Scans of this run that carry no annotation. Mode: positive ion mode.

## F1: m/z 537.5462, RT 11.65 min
mz & Relative intensity \\
282.289 & 999 \\
283.291 & 243 \\
281.305 & 186 \\
299.314 & 135 \\
299.069 & 65 \\
300.316 & 41 \\

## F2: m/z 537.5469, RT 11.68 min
mz & Relative intensity \\
282.289 & 999 \\
281.305 & 206 \\
283.292 & 185 \\
299.314 & 104 \\
300.315 & 66 \\
284.298 & 42 \\

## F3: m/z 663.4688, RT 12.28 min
mz & Relative intensity \\
495.269 & 999 \\
439.208 & 510 \\
551.331 & 506 \\
496.269 & 404 \\
383.149 & 226 \\
552.333 & 181 \\
607.389 & 155 \\
440.211 & 103 \\
608.398 & 62 \\
327.090 & 60 \\
384.159 & 57 \\
553.342 & 43 \\

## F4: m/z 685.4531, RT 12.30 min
mz & Relative intensity \\
553.337 & 999 \\
495.272 & 680 \\
552.338 & 596 \\
496.276 & 564 \\
609.400 & 532 \\
497.275 & 509 \\

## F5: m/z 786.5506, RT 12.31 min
mz & Relative intensity \\
124.108 & 999 \\
551.329 & 421 \\
495.269 & 308 \\
607.391 & 287 \\
123.112 & 210 \\
496.271 & 128 \\
439.205 & 122 \\
552.330 & 120 \\
125.108 & 116 \\
608.394 & 114 \\
663.459 & 83 \\
383.150 & 37 \\
122.115 & 37 \\
664.455 & 32 \\

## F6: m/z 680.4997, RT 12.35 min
mz & Relative intensity \\
495.267 & 999 \\
551.326 & 944 \\
607.393 & 597 \\
439.207 & 491 \\
496.269 & 272 \\
552.335 & 260 \\
608.395 & 240 \\
663.452 & 165 \\
383.147 & 122 \\
440.212 & 101 \\
609.398 & 77 \\
553.333 & 77 \\
497.270 & 64 \\
664.454 & 51 \\

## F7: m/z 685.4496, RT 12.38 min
mz & Relative intensity \\
495.270 & 999 \\
496.269 & 830 \\

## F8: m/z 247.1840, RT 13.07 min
mz & Relative intensity \\
124.108 & 999 \\
148.104 & 395 \\
165.130 & 139 \\
107.081 & 94 \\
189.130 & 83 \\
125.110 & 81 \\
166.133 & 34 \\
149.104 & 31 \\

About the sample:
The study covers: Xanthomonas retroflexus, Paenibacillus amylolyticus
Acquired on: microTOF LC
Preparation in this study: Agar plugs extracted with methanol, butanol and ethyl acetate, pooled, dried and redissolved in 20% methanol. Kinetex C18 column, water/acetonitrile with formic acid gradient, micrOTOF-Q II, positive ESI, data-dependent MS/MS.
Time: 48 h
Medium: 50% tryptic soy agar
Extract: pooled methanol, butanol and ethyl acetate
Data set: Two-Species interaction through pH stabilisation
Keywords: Metabolomics, Bacteria
Accession: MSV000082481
